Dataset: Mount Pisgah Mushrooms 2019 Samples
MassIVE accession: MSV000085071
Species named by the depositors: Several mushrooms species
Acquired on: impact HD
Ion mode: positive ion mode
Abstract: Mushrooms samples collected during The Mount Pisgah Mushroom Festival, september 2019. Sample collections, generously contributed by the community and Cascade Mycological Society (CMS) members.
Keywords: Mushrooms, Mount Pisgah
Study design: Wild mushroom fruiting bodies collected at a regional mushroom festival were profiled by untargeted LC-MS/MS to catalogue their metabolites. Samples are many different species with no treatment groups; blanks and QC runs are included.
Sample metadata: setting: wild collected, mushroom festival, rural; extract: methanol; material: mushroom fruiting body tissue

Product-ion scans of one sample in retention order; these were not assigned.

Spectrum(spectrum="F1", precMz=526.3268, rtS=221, data=[(421.2444,100),(480.3204,85),(295.2130,27),(422.2478,25),(127.0065,23),(481.3241,23),(185.0771,17),(277.2024,13),(482.3307,12),(145.0185,12)])

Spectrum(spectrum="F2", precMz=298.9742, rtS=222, data=[(127.0076,100),(154.1356,98),(236.0071,91),(200.1447,66),(200.0264,63),(186.0857,50),(224.9685,46),(284.0547,43),(216.9875,34),(201.0343,27)])

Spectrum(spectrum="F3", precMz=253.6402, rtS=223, data=[(151.0884,100),(127.0064,94),(171.0003,74),(238.1627,57),(210.1665,42),(86.0660,32),(152.9894,31),(186.0847,30),(230.0791,26),(112.0485,15)])

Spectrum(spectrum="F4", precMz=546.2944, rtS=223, data=[(459.2234,100),(460.2258,28),(443.2278,26),(546.2945,19),(444.2312,8),(461.2236,7),(318.2053,7),(207.0611,4),(317.1974,4)])

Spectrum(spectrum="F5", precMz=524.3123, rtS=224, data=[(421.2448,100),(480.3203,73),(295.2136,42),(145.0188,33),(422.2485,30),(277.2021,24),(481.3231,24),(127.0064,21),(296.2173,9),(482.3279,9)])

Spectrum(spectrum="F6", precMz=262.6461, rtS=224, data=[(171.0004,100),(127.0066,82),(151.0881,71),(230.0785,40),(152.9882,39),(186.0853,33),(221.0927,27),(165.1051,13),(124.9904,12),(249.2050,11)])

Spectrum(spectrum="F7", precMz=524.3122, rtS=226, data=[(421.2449,100),(480.3206,73),(482.3348,61),(145.0191,46),(127.0066,42),(405.2491,37),(295.2134,33),(422.2478,30),(481.3235,24),(277.2025,22)])

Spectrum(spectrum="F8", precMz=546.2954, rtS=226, data=[(461.2382,100),(445.2432,43),(462.2434,20),(459.2224,18),(184.0525,11),(446.2450,9),(443.2278,8),(460.2284,7),(489.2341,5),(463.2402,4)])

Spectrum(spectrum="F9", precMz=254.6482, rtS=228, data=[(127.0064,100),(186.0855,49),(230.0781,16),(95.0559,8),(81.0386,7),(185.0768,5),(93.0394,5),(109.0727,5),(128.0084,5),(171.0002,4)])

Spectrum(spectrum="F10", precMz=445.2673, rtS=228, data=[(171.0730,100),(445.2674,68),(277.2016,48),(239.1050,44),(331.1591,20),(136.0363,16),(172.0754,11),(278.2049,9),(151.0885,7),(240.1070,6)])

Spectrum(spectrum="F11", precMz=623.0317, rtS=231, data=[(623.0319,100),(540.0034,83),(477.9839,32),(558.0132,25),(475.9882,17),(393.9641,16),(455.9798,14),(413.9677,13),(331.9423,11),(415.9638,10)])

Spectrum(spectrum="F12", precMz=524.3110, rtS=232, data=[(480.3204,100),(421.2457,40),(481.3235,31),(127.0066,30),(185.0775,22),(145.0190,20),(422.2467,12),(482.3262,11),(186.0839,7),(524.3057,4)])

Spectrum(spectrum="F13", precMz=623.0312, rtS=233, data=[(623.0315,100),(540.0028,87),(477.9840,29),(558.0146,25),(393.9634,19),(475.9891,15),(455.9819,14),(415.9669,10),(413.9704,10),(541.0062,9)])

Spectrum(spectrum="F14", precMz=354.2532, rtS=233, data=[(226.1630,100),(86.0660,82),(227.1681,14),(352.2072,10),(121.0763,9),(87.0689,8),(308.1165,8),(185.0796,7),(145.0783,6),(161.0716,6)])

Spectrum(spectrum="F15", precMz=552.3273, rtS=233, data=[(184.0529,100),(295.2141,43),(104.0786,18),(371.2272,16),(497.2245,15),(552.3234,13),(185.0778,11),(277.2025,11),(86.0655,10),(534.3161,7)])

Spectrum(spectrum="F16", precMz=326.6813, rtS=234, data=[(185.0779,100),(127.0058,60),(265.2198,55),(283.1125,41),(157.0766,38),(155.0630,36),(93.0411,35),(86.0655,34),(275.0988,33),(323.1079,33)])

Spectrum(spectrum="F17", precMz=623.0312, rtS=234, data=[(623.0319,100),(540.0031,87),(477.9847,26),(558.0126,22),(393.9625,17),(475.9868,16),(455.9813,14),(541.0055,10),(415.9625,9),(413.9718,8)])

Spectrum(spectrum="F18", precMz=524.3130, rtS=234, data=[(480.3199,100),(421.2446,59),(185.0771,47),(127.0058,39),(145.0191,28),(186.0838,25),(482.3240,24),(481.3238,22),(422.2474,19),(524.3116,18)])

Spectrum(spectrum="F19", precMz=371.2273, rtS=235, data=[(239.1048,100),(257.1164,60),(371.2270,24),(295.2134,21),(240.1077,14),(277.2018,8),(258.1188,8),(112.9894,7),(241.1016,4),(211.1084,4)])

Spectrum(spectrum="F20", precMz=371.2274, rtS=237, data=[(171.0734,100),(371.2260,20),(295.2140,17),(239.1049,11),(172.0759,10),(277.2025,9),(100.9880,6),(257.1163,6),(144.0598,4),(173.0699,3)])

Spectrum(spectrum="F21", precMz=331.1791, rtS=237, data=[(203.0874,100),(331.1784,26),(171.0583,18),(215.0885,13),(204.0908,11),(229.1055,8),(267.1603,8),(227.1263,8),(145.0399,7),(188.0629,7)])

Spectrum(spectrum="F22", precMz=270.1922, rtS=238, data=[(127.0069,100),(86.0660,43),(268.1913,36),(253.0350,31),(186.0838,25),(99.9947,13),(185.0763,12),(183.0563,12),(136.0358,11),(145.0782,10)])

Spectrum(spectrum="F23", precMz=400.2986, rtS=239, data=[(228.1784,100),(229.1816,13),(210.1663,12),(98.0313,12),(142.1349,6)])

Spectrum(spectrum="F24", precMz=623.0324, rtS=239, data=[(623.0315,100),(540.0032,97),(477.9844,33),(558.0126,26),(475.9896,18),(393.9631,18),(455.9815,17),(415.9667,13),(413.9691,12),(541.0067,10)])

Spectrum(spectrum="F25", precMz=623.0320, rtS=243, data=[(623.0310,100),(540.0036,86),(477.9841,31),(558.0140,23),(393.9626,17),(455.9820,16),(415.9653,13),(475.9879,13),(413.9714,12),(331.9432,10)])

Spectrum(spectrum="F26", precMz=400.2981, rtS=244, data=[(244.1384,100),(123.0544,23),(208.1144,16),(245.1406,13),(95.0572,7),(158.0948,6),(140.0825,6),(86.0659,6),(167.0850,5),(400.2966,4)])

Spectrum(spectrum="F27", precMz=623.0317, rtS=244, data=[(623.0314,100),(540.0033,78),(477.9841,30),(558.0133,27),(393.9624,18),(475.9878,15),(455.9836,13),(413.9704,12),(415.9652,10),(541.0054,9)])

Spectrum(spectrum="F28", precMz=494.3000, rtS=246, data=[(295.2132,100),(277.2027,28),(296.2183,24),(335.2465,14),(435.2245,13),(278.2052,6),(336.2475,4),(436.2231,4),(184.0536,3),(293.1822,3)])

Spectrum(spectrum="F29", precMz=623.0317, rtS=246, data=[(623.0329,100),(540.0038,94),(477.9856,35),(558.0150,28),(393.9626,17),(455.9807,15),(475.9880,13),(415.9655,12),(541.0074,11),(331.9428,11)])

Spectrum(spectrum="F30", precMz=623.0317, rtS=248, data=[(623.0322,100),(540.0032,84),(477.9841,29),(558.0151,28),(393.9619,19),(475.9904,15),(455.9835,15),(331.9416,10),(413.9702,9),(415.9663,9)])

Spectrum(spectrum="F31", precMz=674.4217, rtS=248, data=[(185.0776,100),(630.4293,23),(230.0783,23),(186.0828,20),(674.4200,20),(631.4333,11),(229.0708,9),(187.0757,4),(127.0065,3),(612.4185,3)])

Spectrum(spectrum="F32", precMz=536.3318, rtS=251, data=[(184.0528,100),(104.0792,18),(518.3203,17),(519.3221,7),(124.9741,4),(185.0779,4),(185.0562,4),(86.0662,4),(500.3071,3)])

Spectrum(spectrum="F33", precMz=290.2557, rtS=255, data=[(242.2315,100),(290.2553,45),(88.0461,14),(243.2333,13),(118.0584,10),(119.0604,7),(95.0569,7),(105.0416,6),(151.0864,5),(121.0740,5)])

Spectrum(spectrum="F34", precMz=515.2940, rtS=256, data=[(513.3364,100),(387.2053,78),(515.2961,76),(453.3118,38),(277.2012,27),(185.0781,25),(184.0516,22),(513.2814,22),(388.2112,19),(454.3152,17)])

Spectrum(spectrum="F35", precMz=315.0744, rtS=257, data=[(315.0741,100),(300.0505,29),(299.0425,9),(149.0714,4),(301.0542,4),(272.0535,3),(269.1720,2),(271.1901,2),(271.0452,2),(181.0283,2)])

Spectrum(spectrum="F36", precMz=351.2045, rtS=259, data=[(351.2038,100),(86.0663,21),(322.0589,20),(211.0757,17),(349.2253,15),(105.0428,14),(243.1331,14),(337.0869,13),(121.0756,12),(159.0943,12)])

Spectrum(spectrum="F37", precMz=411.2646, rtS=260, data=[(411.2648,100),(409.2475,22),(380.3067,11),(86.0658,10),(105.0417,8),(266.1967,7),(185.0780,6),(343.1732,5),(295.2159,5),(127.0070,4)])

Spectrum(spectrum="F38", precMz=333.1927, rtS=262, data=[(333.1924,100),(185.0763,10),(259.0714,10),(121.0738,7),(241.0581,7),(133.0757,7),(211.0458,6),(105.0430,6),(171.0962,6),(107.0570,5)])

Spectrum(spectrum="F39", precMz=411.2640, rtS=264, data=[(411.2639,100),(409.2489,18),(86.0670,4),(320.2824,2),(115.0597,2),(299.1360,2),(351.1723,1),(116.0435,1),(247.0651,1),(389.2156,1)])

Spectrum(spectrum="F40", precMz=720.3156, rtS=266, data=[(220.0192,100),(351.2063,53),(409.2504,51),(250.0314,48),(538.2914,46),(154.9873,44),(263.2209,39),(188.0730,37),(481.2900,37),(184.0518,30)])

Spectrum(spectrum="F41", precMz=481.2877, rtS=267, data=[(481.2878,100),(479.2712,2),(86.0659,1),(121.0741,1),(184.0518,1),(147.0929,1),(107.0579,1),(95.0562,1),(203.0839,1),(159.0962,1)])

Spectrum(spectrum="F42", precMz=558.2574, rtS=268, data=[(154.9872,100),(263.2217,49),(245.2100,20),(142.0020,13),(98.9553,13),(234.9598,12),(264.2256,10),(109.0733,9),(95.0562,8),(81.0387,6)])

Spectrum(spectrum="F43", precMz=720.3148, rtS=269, data=[(220.0191,100),(250.0314,46),(154.9883,44),(407.2323,41),(335.2075,39),(286.0540,31),(538.2886,30),(263.2222,29),(409.2483,28),(188.0719,28)])

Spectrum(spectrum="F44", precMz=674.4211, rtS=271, data=[(245.0660,100),(337.2245,84),(335.2088,73),(359.2079,61),(365.2201,52),(363.2397,22),(246.0745,19),(357.1913,18),(201.0736,18),(361.1888,17)])

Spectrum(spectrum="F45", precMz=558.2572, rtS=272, data=[(154.9869,100),(263.2218,66),(245.2102,22),(142.0016,15),(264.2245,15),(234.9600,13),(98.9552,11),(95.0557,9),(306.2645,8),(109.0729,7)])

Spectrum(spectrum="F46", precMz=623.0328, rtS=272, data=[(623.0314,100),(540.0035,92),(477.9850,31),(558.0134,26),(393.9640,21),(475.9886,20),(455.9807,18),(465.2311,14),(415.9647,14),(413.9711,11)])

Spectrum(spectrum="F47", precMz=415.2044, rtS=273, data=[(119.0587,100),(135.0556,16),(107.0574,12),(120.0619,11),(91.0243,4)])

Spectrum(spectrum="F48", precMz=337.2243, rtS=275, data=[(337.2226,100),(335.2075,70),(86.0655,8),(294.2281,7),(136.0369,6),(105.0420,5),(119.0583,4),(292.0851,3),(173.1085,3),(121.0770,3)])

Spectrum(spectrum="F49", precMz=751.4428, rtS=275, data=[(437.1874,100),(438.2909,68),(438.1915,29),(439.2959,16),(353.1977,14),(337.2252,14),(439.1971,8),(394.3006,8),(748.5099,7),(184.0531,6)])

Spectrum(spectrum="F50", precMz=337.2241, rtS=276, data=[(337.2233,100),(335.2070,27),(176.1221,4),(335.1263,2),(259.0714,2),(241.0598,2),(93.0399,2),(183.0701,2),(95.0558,2),(257.0797,2)])

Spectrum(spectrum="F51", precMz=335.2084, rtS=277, data=[(335.2079,100),(176.1221,20),(229.0584,5),(120.0546,4),(247.0695,4),(107.0577,3),(233.0498,3),(134.0700,3),(215.0424,3),(93.0418,3)])

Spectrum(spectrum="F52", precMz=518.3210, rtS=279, data=[(184.0527,100),(104.0787,22),(518.3207,13),(185.0558,7),(124.9740,7),(86.0658,5),(500.3099,4)])

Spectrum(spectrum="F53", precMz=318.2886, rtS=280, data=[(136.9061,100),(154.9184,53),(192.9371,51),(172.9313,50),(210.9486,31),(109.0727,31),(270.2648,28),(282.2648,25),(127.0087,19),(271.1950,19)])

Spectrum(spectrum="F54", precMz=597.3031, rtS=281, data=[(337.2631,100),(338.2664,27),(154.9870,18),(98.9558,8),(263.2209,7),(95.0557,6),(184.0531,4),(109.0737,4),(172.9996,4),(261.0228,4)])

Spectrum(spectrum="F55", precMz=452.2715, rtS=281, data=[(311.2458,100),(312.2491,22),(280.2492,19),(135.0915,5),(95.0568,4),(154.9874,4),(237.2051,4),(281.2524,4),(121.0752,4),(109.0733,3)])

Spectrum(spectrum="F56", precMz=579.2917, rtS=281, data=[(441.2317,100),(154.9871,60),(337.2619,26),(442.2310,17),(263.2209,15),(121.0743,14),(109.0743,13),(98.9557,13),(95.0572,11),(86.0653,11)])

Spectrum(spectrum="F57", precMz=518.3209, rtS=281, data=[(184.0528,100),(104.0786,21),(518.3199,16),(185.0563,7),(124.9735,6),(86.0658,4),(500.3091,4)])

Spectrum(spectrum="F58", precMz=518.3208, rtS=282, data=[(184.0527,100),(104.0786,24),(518.3210,13),(124.9738,7),(86.0659,6),(185.0559,6),(515.2587,4),(500.3094,4),(457.2272,3)])

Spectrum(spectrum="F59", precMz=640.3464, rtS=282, data=[(337.2629,100),(188.0715,32),(556.3012,31),(338.2664,26),(152.0470,14),(538.2900,12),(220.0189,11),(557.3040,11),(140.0458,7),(122.0334,7)])

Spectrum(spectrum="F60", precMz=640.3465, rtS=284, data=[(337.2633,100),(556.3011,30),(188.0715,30),(338.2666,27),(538.2913,13),(220.0193,12),(557.3055,10),(140.0465,10),(152.0473,9),(122.0336,8)])

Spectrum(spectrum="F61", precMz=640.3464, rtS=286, data=[(337.2631,100),(556.3010,49),(188.0714,46),(338.2664,24),(538.2899,22),(152.0470,21),(557.3038,17),(122.0337,13),(586.3123,13),(220.0193,13)])

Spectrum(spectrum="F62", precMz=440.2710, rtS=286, data=[(299.2455,100),(300.2491,30),(161.0840,25),(268.2489,18),(86.0661,14),(185.0773,9),(105.0425,8),(95.0558,7),(184.0518,7),(109.0738,7)])

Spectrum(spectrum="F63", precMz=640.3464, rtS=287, data=[(337.2629,100),(556.3015,52),(188.0716,44),(338.2663,25),(538.2900,25),(557.3044,19),(140.0461,15),(122.0333,14),(152.0469,14),(220.0190,13)])

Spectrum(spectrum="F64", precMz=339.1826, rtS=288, data=[(337.2243,100),(313.0594,23),(81.0380,14),(109.0725,13),(328.0834,12),(339.1835,10),(95.0568,8),(86.0666,7),(310.0700,6),(105.0438,6)])

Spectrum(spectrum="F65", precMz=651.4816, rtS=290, data=[(337.2242,100),(339.2395,38),(338.2279,21),(333.1919,7),(340.2427,6),(334.1969,4)])

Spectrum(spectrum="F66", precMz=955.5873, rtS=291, data=[(520.3375,100),(542.3202,44),(184.0525,42),(521.3403,28),(104.0787,27),(483.2435,22),(543.3231,15),(337.2642,10),(478.2879,9),(502.3252,7)])

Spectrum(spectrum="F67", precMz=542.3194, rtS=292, data=[(483.2435,100),(184.0527,55),(104.0788,48),(146.9580,33),(484.2472,30),(337.2627,18),(542.3187,14),(86.0660,9),(338.2671,6),(485.2505,4)])

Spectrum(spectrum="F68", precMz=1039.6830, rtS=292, data=[(520.3380,100),(184.0523,42),(521.3403,34),(478.2870,23),(104.0787,17),(542.3163,14),(1039.6815,11),(337.2632,9),(479.2894,6),(502.3248,5)])

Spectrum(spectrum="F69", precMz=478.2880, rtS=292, data=[(337.2628,100),(306.2669,26),(338.2663,24),(263.2221,10),(319.2519,8),(95.0562,8),(307.2699,6),(154.9872,6),(109.0733,5),(81.0389,5)])

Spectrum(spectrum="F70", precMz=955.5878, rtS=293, data=[(478.2881,100),(337.2633,73),(479.2922,26),(460.2772,22),(338.2667,16),(461.2804,6),(417.2329,6),(306.2672,5),(263.2230,4),(480.2958,4)])

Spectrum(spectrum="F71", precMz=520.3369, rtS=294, data=[(184.0527,100),(520.3364,25),(104.0787,20),(185.0560,6),(502.3256,6),(124.9737,5),(86.0660,3)])

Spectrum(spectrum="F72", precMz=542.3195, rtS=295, data=[(483.2440,100),(104.0786,38),(484.2475,29),(146.9577,23),(542.3184,15),(337.2634,9),(86.0660,6),(485.2503,4),(502.3256,3)])

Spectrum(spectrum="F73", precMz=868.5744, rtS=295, data=[(542.3188,100),(483.2437,59),(543.3233,31),(104.0788,30),(484.2470,12),(544.3225,5),(520.3348,4),(485.2482,3),(184.0521,3)])

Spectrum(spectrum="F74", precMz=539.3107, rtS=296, data=[(483.2441,100),(104.0787,40),(484.2470,17),(146.9581,13),(337.2633,6),(86.0665,5),(439.2191,4),(539.3110,4),(502.3248,3)])

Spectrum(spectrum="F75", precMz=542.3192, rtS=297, data=[(483.2430,100),(104.0787,29),(484.2457,28),(146.9582,27),(86.0657,27),(542.3134,20),(184.0518,19),(337.2644,15),(540.4379,11),(313.2656,9)])

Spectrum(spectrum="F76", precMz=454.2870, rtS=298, data=[(313.2613,100),(314.2645,24),(282.2650,17),(452.3299,9),(154.9868,6),(95.0559,3)])

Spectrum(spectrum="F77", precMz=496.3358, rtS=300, data=[(184.0526,100),(104.0787,23),(496.3354,15),(185.0557,7),(124.9737,5),(86.0657,5),(313.2617,4),(478.3255,4)])

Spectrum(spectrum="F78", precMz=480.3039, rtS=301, data=[(339.2788,100),(340.2831,28),(109.0735,8),(121.0751,8),(337.2634,7),(95.0567,6),(265.2379,6),(135.0924,6),(83.0551,5),(465.2926,5)])

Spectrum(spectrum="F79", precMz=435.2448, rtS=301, data=[(337.2623,100),(98.9555,34),(338.2668,30),(95.0561,22),(154.9879,17),(109.0731,15),(263.2235,13),(81.0392,13),(135.0924,9),(147.0938,9)])

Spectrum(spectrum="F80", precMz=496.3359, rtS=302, data=[(184.0533,100),(236.1325,59),(104.0786,28),(86.0663,21),(496.3355,18),(237.1352,10),(493.2940,9),(337.2634,9),(165.0664,7),(83.0548,6)])

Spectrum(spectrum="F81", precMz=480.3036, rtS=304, data=[(339.2786,100),(340.2821,26),(308.2825,17),(309.2856,5),(154.9874,4),(341.2852,4),(265.2381,4)])

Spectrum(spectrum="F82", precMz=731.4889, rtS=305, data=[(337.2629,100),(263.2218,48),(154.9871,44),(338.2661,23),(245.2098,17),(172.9993,12),(264.2252,11),(417.2338,8),(98.9549,7),(95.0562,5)])

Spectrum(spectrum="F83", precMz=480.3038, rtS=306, data=[(339.2780,100),(373.2220,35),(340.2804,22),(461.1983,22),(337.2623,20),(308.2866,15),(86.0663,12),(104.0783,12),(124.9103,11),(184.0501,11)])

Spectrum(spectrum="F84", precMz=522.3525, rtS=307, data=[(184.0526,100),(104.0787,26),(522.3521,13),(124.9735,7),(185.0559,6),(86.0659,6),(504.3409,4),(339.2787,4)])

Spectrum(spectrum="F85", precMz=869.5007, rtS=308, data=[(337.2628,100),(263.2224,69),(154.9875,62),(147.0205,34),(245.2101,31),(417.2334,27),(338.2679,25),(172.9991,18),(264.2248,16),(575.2827,12)])

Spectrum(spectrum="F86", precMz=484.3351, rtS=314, data=[(86.0660,100),(481.2906,21),(159.0944,9),(161.1085,9),(313.1663,9),(109.0726,9),(133.0751,9),(203.0900,9),(331.1773,8),(187.0928,8)])

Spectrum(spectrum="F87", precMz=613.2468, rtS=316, data=[(439.1517,100),(613.2473,34),(440.1563,20),(317.1979,17),(197.0593,16),(265.0544,11),(129.0652,10),(141.0302,9),(253.1801,6),(321.2280,6)])

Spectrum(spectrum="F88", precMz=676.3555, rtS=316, data=[(86.0660,100),(351.2402,44),(673.4077,24),(184.0514,22),(674.4079,14),(349.2306,14),(357.1937,13),(87.0702,12),(355.1768,11),(674.6143,11)])

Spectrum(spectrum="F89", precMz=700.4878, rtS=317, data=[(450.3266,100),(86.0655,46),(183.0923,34),(173.1066,34),(381.3020,32),(451.3299,28),(201.1055,22),(468.3356,20),(268.2108,16),(184.0538,15)])

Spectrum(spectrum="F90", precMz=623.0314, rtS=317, data=[(623.0320,100),(540.0041,85),(558.0140,30),(477.9841,29),(475.9900,20),(455.9841,18),(393.9627,16),(415.9622,11),(413.9681,10),(541.0059,10)])

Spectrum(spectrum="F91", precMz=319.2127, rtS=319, data=[(179.0859,100),(319.2114,23),(149.0723,10),(135.0561,9),(105.0417,9),(271.1920,8),(211.1303,8),(317.1978,8),(173.1109,6),(143.0614,6)])

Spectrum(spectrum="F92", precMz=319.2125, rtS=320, data=[(179.0863,100),(319.2130,73),(317.1933,36),(149.0742,34),(159.0928,29),(157.0770,18),(171.0949,17),(145.0767,16),(133.0734,16),(119.0594,15)])

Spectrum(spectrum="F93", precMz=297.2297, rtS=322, data=[(183.1172,100),(95.0563,33),(169.1364,28),(81.0387,19),(109.0728,16),(251.2210,16),(107.0575,16),(93.0402,15),(139.0884,10),(121.0744,10)])

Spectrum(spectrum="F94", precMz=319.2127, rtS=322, data=[(319.2113,100),(133.0766,13),(253.1801,12),(159.0916,12),(131.0604,12),(271.1920,11),(157.0773,10),(119.0586,9),(211.1291,9),(155.0631,8)])

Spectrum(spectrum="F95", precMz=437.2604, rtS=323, data=[(339.2788,100),(154.9872,75),(98.9551,46),(340.2814,23),(135.0912,17),(265.2376,17),(121.0748,16),(95.0557,15),(109.0729,13),(247.2251,10)])

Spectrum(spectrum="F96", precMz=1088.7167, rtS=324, data=[(1088.7159,100),(315.1854,4),(184.0521,3),(468.3247,3),(654.3719,3),(313.1690,2),(299.1846,2),(261.1703,2),(625.3988,2),(632.4277,2)])

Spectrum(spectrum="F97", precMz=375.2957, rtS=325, data=[(375.2948,100),(250.1548,71),(249.1480,69),(235.1316,51),(251.1629,44),(223.1297,37),(209.1135,33),(157.0777,32),(195.0968,29),(234.1235,19)])

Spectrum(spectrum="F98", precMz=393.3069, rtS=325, data=[(375.2947,100),(249.1475,88),(250.1549,79),(251.1628,54),(157.0781,50),(235.1313,50),(209.1134,33),(223.1308,31),(195.0964,31),(376.2993,25)])

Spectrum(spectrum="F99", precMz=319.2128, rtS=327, data=[(319.2108,100),(173.1112,17),(149.0739,16),(109.0734,14),(157.0784,13),(191.1599,13),(317.2011,12),(171.0976,11),(131.0599,11),(135.0916,10)])

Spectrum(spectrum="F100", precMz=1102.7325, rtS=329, data=[(1102.7312,100),(659.4321,2),(659.3890,2),(657.3774,2),(658.3974,1),(661.4085,1),(661.4418,1),(794.5207,1),(660.4045,1),(468.3168,1)])

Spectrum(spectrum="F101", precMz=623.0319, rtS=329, data=[(623.0311,100),(540.0045,78),(477.9845,31),(558.0132,27),(393.9642,19),(475.9879,17),(455.9816,15),(413.9691,10),(331.9433,10),(415.9652,9)])

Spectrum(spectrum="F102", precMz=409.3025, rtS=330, data=[(197.1127,100),(391.2913,89),(145.0766,85),(183.0964,84),(409.3016,79),(159.0939,76),(157.0781,76),(237.1479,73),(131.0600,68),(195.0971,65)])

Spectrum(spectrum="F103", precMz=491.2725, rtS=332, data=[(491.2737,100),(489.2958,16),(488.3476,7),(86.0646,6),(374.2971,6),(277.2007,4),(149.0727,4),(184.0523,4),(173.1087,4),(95.0567,4)])

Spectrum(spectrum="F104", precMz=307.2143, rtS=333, data=[(165.1056,100),(109.0367,61),(251.1485,21),(307.2140,21),(166.1110,13),(163.0888,9),(95.0562,8),(105.0409,8),(289.2025,7),(149.0744,7)])

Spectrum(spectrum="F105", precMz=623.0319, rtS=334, data=[(623.0320,100),(540.0040,82),(558.0145,28),(477.9849,26),(475.9903,18),(393.9606,17),(455.9824,15),(321.2273,13),(415.9657,11),(413.9705,9)])

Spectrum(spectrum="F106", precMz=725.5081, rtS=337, data=[(196.1134,100),(214.1258,59),(725.5079,54),(640.4169,43),(86.0655,42),(527.3297,32),(427.2737,18),(641.4188,15),(197.1169,15),(314.1835,13)])

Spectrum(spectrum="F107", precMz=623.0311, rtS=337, data=[(623.0316,100),(540.0030,84),(477.9842,35),(558.0169,25),(455.9831,18),(393.9628,18),(475.9881,18),(415.9656,13),(331.9409,9),(413.9667,9)])

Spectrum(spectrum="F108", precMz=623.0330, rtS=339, data=[(623.0323,100),(540.0029,87),(477.9842,30),(558.0149,23),(393.9647,20),(455.9812,18),(475.9921,14),(413.9702,12),(415.9680,10),(331.9443,7)])

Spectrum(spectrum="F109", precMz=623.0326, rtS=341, data=[(623.0318,100),(540.0024,98),(477.9857,37),(558.0139,29),(393.9626,16),(455.9799,15),(475.9907,15),(415.9637,14),(413.9712,12),(331.9422,9)])

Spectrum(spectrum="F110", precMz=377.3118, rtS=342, data=[(157.0779,100),(377.3124,51),(375.2960,51),(159.0936,41),(250.1554,33),(251.1622,33),(249.1480,32),(209.1133,23),(235.1306,18),(158.0822,17)])

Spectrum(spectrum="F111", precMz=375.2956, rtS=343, data=[(375.2951,100),(249.1469,64),(157.0781,64),(250.1548,57),(235.1306,56),(251.1623,41),(209.1139,33),(223.1301,24),(195.0957,22),(234.1246,17)])

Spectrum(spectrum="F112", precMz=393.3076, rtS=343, data=[(249.1484,100),(250.1556,80),(375.2949,74),(235.1307,57),(157.0779,49),(209.1141,46),(251.1626,44),(223.1292,34),(195.0960,32),(376.2993,24)])

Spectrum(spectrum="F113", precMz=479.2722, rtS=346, data=[(479.2721,100),(371.2100,54),(251.0314,45),(477.3018,35),(86.0654,35),(308.0995,34),(252.0360,31),(364.1691,30),(307.0960,28),(105.0414,27)])

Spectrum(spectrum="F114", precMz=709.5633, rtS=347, data=[(709.5625,100),(617.5130,94),(618.5165,46),(599.5037,14),(619.5191,10),(525.4641,8),(533.4191,8),(387.3522,7),(479.4046,7),(543.4732,7)])

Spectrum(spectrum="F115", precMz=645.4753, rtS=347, data=[(86.0661,100),(643.4152,19),(261.0927,13),(265.1251,9),(317.2004,9),(560.3816,8),(187.0888,6),(235.1138,6),(269.1763,5),(315.1825,5)])

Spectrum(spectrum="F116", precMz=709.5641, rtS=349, data=[(707.5067,100),(706.4959,35),(86.0660,23),(707.4171,16),(393.2568,11),(337.2254,9),(184.0539,8),(253.1793,7),(315.1847,5),(389.1892,5)])

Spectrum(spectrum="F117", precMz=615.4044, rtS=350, data=[(301.2032,100),(253.1788,75),(255.1955,71),(299.1880,65),(86.0658,59),(201.1432,57),(271.1893,55),(315.1818,50),(211.1295,43),(317.1946,34)])

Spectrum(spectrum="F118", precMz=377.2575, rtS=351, data=[(157.0782,100),(159.0941,64),(158.0816,22),(252.1706,16),(149.1093,11),(171.0972,10),(197.1113,10),(211.1277,8),(142.0535,8),(107.0593,8)])
